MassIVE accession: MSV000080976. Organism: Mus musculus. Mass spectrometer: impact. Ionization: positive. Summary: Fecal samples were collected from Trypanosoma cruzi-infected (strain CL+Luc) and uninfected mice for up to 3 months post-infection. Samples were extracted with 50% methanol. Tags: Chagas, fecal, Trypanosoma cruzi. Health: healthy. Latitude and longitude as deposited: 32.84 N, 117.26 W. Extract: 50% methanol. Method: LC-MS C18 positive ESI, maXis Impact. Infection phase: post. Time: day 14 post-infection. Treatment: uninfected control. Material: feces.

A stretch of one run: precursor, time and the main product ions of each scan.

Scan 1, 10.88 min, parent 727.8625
679.4621=881; 621.4191=777; 563.3767=726
505.3357=920; 475.3087=937; 447.2969=975
446.2869=738; 438.2889=749; 175.1377=967
117.0965=999

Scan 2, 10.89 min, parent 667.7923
667.7921=999; 621.4194=82; 563.3779=72
505.3367=80; 496.3313=54; 467.3123=63
447.2946=92; 438.2909=69; 409.2703=63
389.2538=69

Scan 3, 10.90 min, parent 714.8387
709.4713=776; 679.4601=921; 621.4195=862
593.3870=775; 511.3380=833; 505.3355=836
453.2966=800; 447.2954=879; 175.1374=764
117.0967=999

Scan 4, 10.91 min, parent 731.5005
731.5014=999; 679.4614=64; 505.3352=64
475.3100=69; 447.2950=72; 446.2890=66
438.2922=62; 417.2675=59; 409.2707=58
389.2538=58

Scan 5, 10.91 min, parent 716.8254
716.8251=999; 679.4600=73; 505.3362=66
482.3167=71; 453.2972=72; 447.2953=77
438.2913=68; 424.2747=69; 409.2697=66
117.0965=71

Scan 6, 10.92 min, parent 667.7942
667.7940=999; 621.4220=79; 563.3798=67
505.3383=77; 496.3339=53; 467.3133=62
447.2966=90; 438.2929=71; 409.2714=66
389.2545=69

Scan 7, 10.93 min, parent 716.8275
716.8275=999; 505.3393=59; 482.3179=65
467.3135=59; 453.2969=72; 447.2981=67
438.2935=62; 424.2765=66; 409.2712=62
117.0964=58

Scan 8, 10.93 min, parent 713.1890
709.4739=868; 679.4633=910; 505.3372=858
482.3199=843; 453.2970=999; 447.2959=882
438.2935=772; 424.2762=879; 419.2651=811
117.0965=926

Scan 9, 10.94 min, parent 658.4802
656.2007=505; 655.9489=764; 655.6980=999
655.4488=720; 563.3796=519; 505.3364=636
447.2945=835; 438.2939=657; 389.2555=619
117.0962=643

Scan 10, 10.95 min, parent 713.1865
679.4614=920; 621.4207=799; 482.3184=791
453.2969=838; 447.2956=855; 438.2924=808
424.2780=789; 419.2646=770; 409.2706=799
117.0967=999

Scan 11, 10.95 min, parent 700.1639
697.4775=731; 697.1444=999; 696.8082=719
679.4623=548; 505.3350=563; 467.3129=506
447.2946=696; 433.2785=551; 175.1382=579
117.0965=673

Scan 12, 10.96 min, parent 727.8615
725.4933=760; 702.1546=844; 701.8154=999
621.4199=759; 504.3324=710; 475.3112=773
447.2964=870; 438.2929=745; 175.1380=747
117.0964=843

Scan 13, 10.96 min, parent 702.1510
702.1512=999; 679.4631=85; 621.4211=79
505.3355=86; 489.3242=99; 467.3106=76
447.2962=93; 433.2800=78; 431.2831=97
117.0967=88

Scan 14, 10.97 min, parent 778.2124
775.5334=525; 775.1899=576; 774.8574=765
774.5210=487; 737.5000=410; 679.4591=394
233.1796=477; 175.1377=777; 157.1261=619
117.0968=999

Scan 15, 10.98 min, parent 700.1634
697.1416=691; 679.4623=825; 621.4204=821
563.3776=711; 505.3364=830; 491.3217=702
447.2957=998; 433.2793=748; 431.2831=713
117.0963=999

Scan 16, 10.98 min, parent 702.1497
702.1504=999; 679.4623=85; 621.4180=72
467.3123=82; 460.3042=86; 447.2947=85
433.2811=77; 431.2824=78; 409.2690=74
117.0964=76

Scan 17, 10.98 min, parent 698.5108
679.4632=831; 621.4207=744; 505.3366=739
489.3246=846; 467.3140=717; 447.2954=999
438.2912=758; 433.2791=731; 431.2833=848
117.0962=851

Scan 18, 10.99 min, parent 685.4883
683.1378=269; 682.8026=519; 682.4669=999
682.2037=116; 682.1350=528; 679.4642=126
667.7945=177; 667.4586=191; 447.2979=120
438.2920=116

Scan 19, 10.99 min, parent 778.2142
774.8577=538; 737.5052=483; 679.4606=538
621.4178=536; 447.2958=493; 233.1798=553
175.1376=935; 157.1257=503; 117.0966=999
99.0856=531

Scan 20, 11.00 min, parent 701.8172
701.8181=999; 679.4628=52; 665.4493=45
621.4222=46; 505.3368=45; 489.3257=48
460.3051=46; 447.2969=53; 433.2816=48
431.2838=49

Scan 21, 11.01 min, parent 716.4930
716.4929=999; 709.4734=40; 679.4630=41
482.3176=36; 453.2987=44; 447.2975=46
438.2909=38; 424.2764=44; 419.2655=39
117.0971=49

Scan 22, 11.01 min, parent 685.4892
683.1389=281; 682.8056=608; 682.4688=999
682.1342=532; 679.4658=326; 621.4213=317
505.3373=353; 447.2960=389; 389.2545=275
117.0969=270

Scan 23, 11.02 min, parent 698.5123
679.4641=691; 621.4221=777; 563.3808=687
467.3127=670; 460.3037=759; 447.2976=763
433.2809=763; 431.2846=999; 389.2528=670
117.0967=871

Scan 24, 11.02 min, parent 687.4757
687.4758=999; 679.4624=144; 667.7947=127
667.4609=127; 621.4213=122; 505.3376=142
467.3141=138; 447.2958=143; 438.2929=144
409.2718=144

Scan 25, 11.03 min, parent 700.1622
679.4606=961; 665.4458=864; 621.4211=886
563.3774=790; 505.3359=846; 460.3040=881
447.2946=999; 433.2805=938; 389.2523=827
117.0960=895

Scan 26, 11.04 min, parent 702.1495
702.1495=999; 679.4609=67; 621.4188=62
489.3241=64; 460.3045=74; 447.2946=71
438.2914=74; 431.2828=78; 409.2700=68
402.2612=60

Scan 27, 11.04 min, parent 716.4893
716.4899=999; 714.4837=38; 679.4605=40
621.4192=41; 482.3168=47; 453.2941=37
447.2942=50; 438.2905=42; 419.2647=40
117.0962=40

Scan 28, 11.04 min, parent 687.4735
687.4736=999; 679.4627=122; 621.4205=113
505.3364=112; 496.3311=105; 467.3113=137
447.2953=133; 438.2907=149; 409.2699=118
389.2534=113

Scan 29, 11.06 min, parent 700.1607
679.4603=786; 665.4439=786; 621.4187=817
563.3772=766; 505.3355=873; 447.2941=913
433.2770=836; 431.2814=905; 175.1370=778
117.0961=999

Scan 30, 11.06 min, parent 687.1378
687.1376=999; 679.4590=96; 621.4177=81
563.3754=70; 505.3342=82; 467.3112=86
447.2941=91; 438.2902=90; 409.2683=72
389.2518=77

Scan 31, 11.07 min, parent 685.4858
679.4592=999; 621.4182=820; 563.3766=821
505.3346=880; 467.3104=643; 447.2940=988
438.2895=775; 409.2686=677; 389.2528=712
117.0961=627

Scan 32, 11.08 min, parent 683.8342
679.4608=883; 621.4174=918; 563.3761=841
505.3355=880; 467.3102=903; 447.2940=999
438.2893=844; 409.2690=774; 389.2529=790
117.0959=666

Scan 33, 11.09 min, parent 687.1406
687.1408=999; 679.4625=87; 621.4198=76
563.3782=70; 505.3374=74; 467.3123=75
447.2952=88; 438.2909=86; 409.2709=75
389.2547=71

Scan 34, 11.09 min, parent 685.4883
679.4633=879; 621.4214=809; 563.3787=802
505.3378=842; 467.3126=706; 447.2950=999
438.2909=694; 409.2708=632; 389.2541=711
117.0967=648

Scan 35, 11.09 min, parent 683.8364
679.4621=999; 621.4211=913; 563.3791=801
505.3374=888; 496.3335=730; 467.3131=806
447.2962=976; 438.2912=851; 409.2711=811
389.2545=794

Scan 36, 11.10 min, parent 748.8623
737.5055=661; 679.4626=599; 563.3773=559
505.3377=706; 475.3113=594; 447.2948=679
446.2877=537; 417.2688=687; 175.1382=844
117.0964=999

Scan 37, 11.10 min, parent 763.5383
737.5026=744; 679.4623=779; 621.4210=721
526.3457=729; 505.3394=711; 468.3019=840
447.2954=622; 175.1376=957; 157.1278=613
117.0967=999

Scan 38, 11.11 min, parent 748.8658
737.5063=757; 679.4629=635; 621.4213=676
563.3810=763; 505.3390=699; 504.3310=636
447.2959=783; 446.2904=622; 175.1384=803
117.0968=999

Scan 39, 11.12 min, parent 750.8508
750.8516=999; 737.5052=58; 679.4666=62
504.3315=59; 475.3106=68; 467.3139=55
447.2967=76; 446.2913=75; 438.2944=57
117.0969=68

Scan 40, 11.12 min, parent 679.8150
621.4234=730; 563.3805=675; 505.3399=804
467.3135=488; 447.2972=999; 438.2926=600
409.2725=492; 389.2546=579; 175.1385=520
117.0970=760

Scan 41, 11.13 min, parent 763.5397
679.4645=658; 563.3798=838; 526.3488=699
497.3246=815; 468.3044=719; 447.2970=770
439.2823=734; 438.2927=739; 175.1374=863
117.0963=999

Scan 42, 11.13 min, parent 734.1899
731.5010=681; 731.1678=947; 730.8365=695
709.4780=646; 687.4783=645; 687.1380=999
686.8092=742; 419.2650=629; 175.1384=793
117.0970=968

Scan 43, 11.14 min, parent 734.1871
709.4748=593; 687.1418=740; 686.8065=667
679.4624=731; 563.3800=572; 453.2984=601
447.2963=815; 438.2930=711; 389.2537=680
117.0967=999

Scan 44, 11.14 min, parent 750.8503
750.8505=999; 737.5056=65; 679.4656=55
505.3376=64; 504.3310=71; 475.3125=65
467.3140=59; 447.2963=60; 446.2903=60
117.0962=57

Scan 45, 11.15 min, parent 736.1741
736.1741=999; 511.3372=71; 482.3182=100
467.3129=64; 453.2961=76; 447.2959=74
438.2939=74; 424.2760=76; 409.2715=71
117.0966=58

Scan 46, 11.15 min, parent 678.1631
675.2037=667; 674.9531=965; 674.7031=999
563.3783=695; 505.3393=769; 467.3128=840
447.2964=951; 438.2922=975; 409.2712=868
117.0968=701

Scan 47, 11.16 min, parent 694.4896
692.9732=319; 692.7252=450; 692.4709=959
692.2225=999; 691.9697=616; 505.3360=328
447.2962=399; 438.2906=360; 175.1378=316
117.0968=483

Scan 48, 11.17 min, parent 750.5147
750.5150=999; 737.5044=41; 505.3358=50
504.3311=47; 475.3088=49; 467.3128=44
447.2935=50; 446.2890=52; 389.2527=44
117.0962=55

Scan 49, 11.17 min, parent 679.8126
621.4200=728; 563.3788=772; 505.3375=868
467.3128=549; 447.2952=999; 438.2919=653
409.2716=522; 389.2550=653; 175.1379=582
117.0964=735

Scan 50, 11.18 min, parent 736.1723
736.1741=999; 679.4642=65; 511.3373=58
482.3171=64; 467.3109=66; 453.2977=73
447.2953=71; 438.2908=67; 424.2754=66
117.0966=68

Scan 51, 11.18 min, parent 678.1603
675.2050=687; 674.9539=999; 674.7023=931
505.3376=799; 467.3106=702; 447.2947=818
438.2899=662; 409.2705=778; 389.2538=704
117.0961=654

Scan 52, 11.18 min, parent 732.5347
679.4614=773; 621.4199=760; 482.3179=898
467.3111=791; 453.2968=932; 447.2958=957
438.2919=825; 424.2756=871; 175.1380=865
117.0962=999

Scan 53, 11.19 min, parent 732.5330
679.4599=684; 505.3343=809; 482.3155=915
467.3109=741; 453.2949=988; 447.2947=881
438.2923=915; 424.2733=904; 175.1376=691
117.0965=999

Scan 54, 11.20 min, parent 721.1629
721.1610=999; 702.1498=59; 701.8135=140
701.4785=111; 679.4614=58; 489.3267=60
467.3096=59; 431.2825=59; 409.2679=63
117.0958=60

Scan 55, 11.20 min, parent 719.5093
717.1588=253; 716.8239=572; 716.4887=999
716.1566=545; 701.8135=310; 701.4756=341
489.3237=246; 447.2923=317; 433.2804=260
117.0958=318

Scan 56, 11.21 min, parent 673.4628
670.9499=404; 621.4199=420; 563.3766=431
505.3322=592; 447.2940=556; 389.2520=401
233.1779=428; 175.1376=548; 117.0963=999
108.0909=456

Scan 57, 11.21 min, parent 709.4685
707.1539=180; 706.8183=326; 706.4834=640
706.1484=421; 705.8114=145; 688.1417=138
687.8057=357; 687.4737=817; 687.1388=999
686.8036=851

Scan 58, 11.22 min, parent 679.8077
621.4152=734; 563.3729=852; 505.3337=958
467.3100=622; 447.2916=999; 438.2890=631
409.2668=693; 389.2503=771; 175.1366=542
117.0956=729

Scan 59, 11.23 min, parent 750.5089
750.5090=999; 737.4987=40; 621.4146=50
533.3480=46; 505.3344=41; 475.3051=57
467.3091=44; 447.2921=49; 446.2852=51
117.0954=42

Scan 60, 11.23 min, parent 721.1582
721.1584=999; 679.4565=54; 518.3423=48
467.3089=64; 447.2926=62; 438.2884=53
431.2804=49; 402.2610=58; 175.1361=53
117.0952=60

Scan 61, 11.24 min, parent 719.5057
716.4857=999; 679.4603=730; 505.3334=710
489.3222=703; 467.3077=733; 460.3029=712
447.2919=727; 438.2866=669; 175.1375=720
117.0956=923

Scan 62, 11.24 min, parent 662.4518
660.6935=543; 660.4323=995; 660.1905=985
659.9376=912; 621.4083=593; 526.3466=619
505.3255=641; 446.2891=694; 226.9519=522
117.0957=999

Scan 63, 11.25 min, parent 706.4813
706.4818=999; 703.4754=133; 703.2216=117
687.8045=184; 687.4699=381; 687.1348=678
686.8015=676; 447.2916=125; 438.2879=152
117.0957=114

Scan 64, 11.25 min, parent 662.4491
660.4357=834; 660.1860=999; 659.9289=769
563.3639=550; 175.1377=577; 133.0901=623
117.0966=951; 115.0791=555; 99.0859=493
87.0509=514

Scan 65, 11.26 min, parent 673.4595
670.7031=508; 670.4526=999; 670.2077=631
669.9527=623; 563.3682=600; 505.3344=797
447.2921=653; 233.1758=549; 175.1361=769
117.0950=843

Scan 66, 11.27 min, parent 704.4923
702.8139=108; 702.4800=306; 702.1456=678
701.8120=999; 701.4769=810; 687.1337=201
686.8009=231; 467.3090=89; 447.2906=98
438.2876=92

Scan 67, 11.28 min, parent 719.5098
679.4605=676; 621.4199=677; 491.3193=692
467.3108=725; 460.3029=859; 447.2951=841
438.2913=665; 431.2806=677; 175.1374=763
117.0964=999

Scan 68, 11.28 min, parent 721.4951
721.4966=999; 496.3311=64; 489.3224=61
467.3115=70; 460.3019=77; 447.2939=62
438.2918=65; 431.2815=78; 402.2624=58
117.0961=70

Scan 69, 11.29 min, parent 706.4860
706.4869=999; 687.4733=109; 687.1391=253
686.8042=217; 679.4597=90; 496.3327=92
467.3117=89; 447.2949=89; 438.2898=105
409.2680=97

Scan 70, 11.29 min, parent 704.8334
702.4813=300; 702.1502=577; 701.8146=999
701.4797=607; 687.1396=304; 686.8038=280
679.4611=244; 467.3107=219; 447.2951=215
438.2894=230

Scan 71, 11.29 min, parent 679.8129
621.4191=631; 563.3772=707; 505.3358=891
496.3311=595; 447.2947=999; 438.2907=766
409.2696=651; 389.2525=751; 175.1367=661
117.0965=601

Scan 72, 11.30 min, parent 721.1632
721.1638=999; 679.4616=45; 665.4463=43
489.3233=49; 467.3119=51; 460.3040=60
447.2944=47; 431.2818=57; 409.2708=42
117.0966=51

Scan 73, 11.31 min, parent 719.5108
679.4605=891; 621.4189=874; 505.3371=868
460.3042=922; 447.2947=962; 438.2917=849
433.2808=941; 431.2806=851; 175.1377=857
117.0961=999

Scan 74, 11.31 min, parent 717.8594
621.4209=833; 518.3470=866; 496.3323=815
489.3236=896; 467.3117=912; 447.2962=898
438.2907=887; 433.2793=847; 431.2823=999
117.0963=889

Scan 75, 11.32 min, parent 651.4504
651.4437=587; 649.6868=467; 649.4356=689
649.1823=999; 648.9272=554; 533.3552=455
490.3123=551; 475.3119=498; 175.1372=472
99.0852=558

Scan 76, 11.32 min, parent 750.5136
750.5143=999; 737.5012=70; 706.4863=63
706.1545=64; 621.4210=62; 505.3380=64
504.3308=61; 447.2964=74; 446.2869=60
175.1376=60

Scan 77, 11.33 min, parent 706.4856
706.4866=999; 679.4621=80; 621.4196=78
505.3363=76; 496.3323=71; 467.3114=95
447.2946=96; 438.2911=88; 409.2697=82
117.0963=65

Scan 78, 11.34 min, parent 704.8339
701.8149=999; 701.4783=739; 679.4595=975
621.4205=824; 563.3776=818; 505.3367=850
467.3110=833; 447.2946=858; 438.2900=939
389.2528=751

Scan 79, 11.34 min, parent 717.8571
679.4603=850; 621.4172=785; 489.3229=912
467.3123=833; 460.3041=999; 447.2963=925
438.2900=854; 431.2821=952; 409.2708=894
117.0959=877

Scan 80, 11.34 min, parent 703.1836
701.4803=797; 679.4617=802; 621.4194=791
505.3374=728; 496.3319=714; 467.3109=912
447.2944=882; 438.2914=999; 409.2690=758
389.2534=781

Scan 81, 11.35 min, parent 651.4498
649.4269=999; 649.1846=911; 648.9391=572
648.4360=982; 584.3831=626; 504.3246=523
424.2741=686; 417.2699=497; 175.1389=776
117.0967=815

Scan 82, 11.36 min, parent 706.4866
706.4869=999; 679.4609=75; 621.4187=63
505.3361=59; 496.3333=62; 467.3115=74
447.2947=72; 438.2914=77; 409.2703=66
389.2538=60

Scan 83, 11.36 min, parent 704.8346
679.4604=871; 621.4188=771; 563.3781=740
505.3363=847; 496.3328=742; 467.3126=852
447.2953=999; 438.2910=778; 409.2708=801
389.2542=669

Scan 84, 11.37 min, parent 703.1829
679.4619=946; 621.4200=801; 563.3770=776
505.3353=946; 496.3309=836; 467.3107=994
447.2954=982; 438.2910=999; 409.2699=862
389.2538=789

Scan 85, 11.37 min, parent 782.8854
737.5008=764; 621.4217=688; 526.3441=922
505.3340=658; 439.2814=712; 410.2606=718
233.1788=629; 175.1373=666; 157.1266=624
117.0959=999

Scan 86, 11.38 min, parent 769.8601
769.8612=999; 721.4955=40; 721.1625=46
679.4588=38; 621.4209=39; 504.3307=45
475.3076=44; 447.2935=41; 389.2521=38
117.0962=47

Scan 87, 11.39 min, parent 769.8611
769.8619=999; 737.5045=39; 721.1614=45
505.3359=46; 504.3279=39; 475.3089=40
467.3140=39; 447.2948=46; 446.2892=49
117.0959=50

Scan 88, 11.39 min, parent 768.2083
764.8514=729; 721.1628=815; 679.4606=742
505.3351=668; 504.3304=700; 447.2935=689
438.2914=680; 175.1376=833; 157.1268=805
117.0960=999

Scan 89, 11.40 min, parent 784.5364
784.5369=999; 497.3217=43; 496.3315=38
468.3033=72; 447.2948=45; 439.2837=42
438.2929=38; 410.2608=38; 175.1385=51
117.0962=42

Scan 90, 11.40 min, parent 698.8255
679.4615=605; 621.4216=669; 563.3788=667
505.3365=809; 467.3135=597; 447.2949=999
438.2911=837; 409.2712=579; 389.2546=638
117.0961=784

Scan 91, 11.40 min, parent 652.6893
652.6870=999; 527.3325=45; 505.3315=45
489.3250=48; 467.3109=55; 446.2870=42
438.2929=81; 402.2578=48; 133.0915=54
117.0954=49

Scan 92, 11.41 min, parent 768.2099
737.5026=583; 721.1670=552; 621.4211=589
533.3517=586; 505.3362=754; 504.3312=734
475.3104=686; 446.2890=645; 175.1373=560
117.0968=999

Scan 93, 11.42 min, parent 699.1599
679.4639=813; 621.4207=794; 563.3785=824
505.3368=915; 467.3117=723; 447.2970=999
438.2921=819; 409.2701=756; 389.2540=756
117.0965=816

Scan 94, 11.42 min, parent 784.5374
784.5379=999; 555.3669=39; 526.3430=45
505.3373=49; 468.3066=39; 467.3126=39
439.2842=43; 438.2914=38; 409.2677=40
99.0863=44

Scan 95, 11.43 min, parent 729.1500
726.4929=33; 726.1708=52; 725.8350=61
725.4977=71; 707.8220=45; 707.4907=154
707.1559=337; 706.8223=634; 706.4873=999
706.1535=884

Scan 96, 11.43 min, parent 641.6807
641.6823=999; 511.3427=37; 505.3309=40
489.3254=51; 482.3189=39; 467.3205=36
447.2904=38; 446.2908=39; 409.2654=40
117.0961=40

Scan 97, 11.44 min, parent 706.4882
706.4885=999; 679.4633=69; 621.4200=57
563.3788=51; 505.3371=54; 496.3337=57
467.3129=69; 447.2960=66; 438.2921=76
409.2707=60

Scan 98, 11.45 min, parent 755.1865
755.1871=999; 706.8232=53; 706.4886=76
706.1530=53; 511.3393=43; 482.3164=50
447.2951=47; 438.2900=46; 424.2759=47
117.0963=49

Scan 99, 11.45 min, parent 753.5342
750.5162=594; 706.8248=690; 706.4894=999
706.1529=865; 482.3198=571; 453.2973=592
424.2754=515; 389.2545=495; 175.1379=503
117.0959=733

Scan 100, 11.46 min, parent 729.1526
726.5038=50; 726.1688=95; 725.8316=138
725.4997=111; 707.8273=52; 707.4941=149
707.1580=369; 706.8229=736; 706.4883=999
706.1541=994
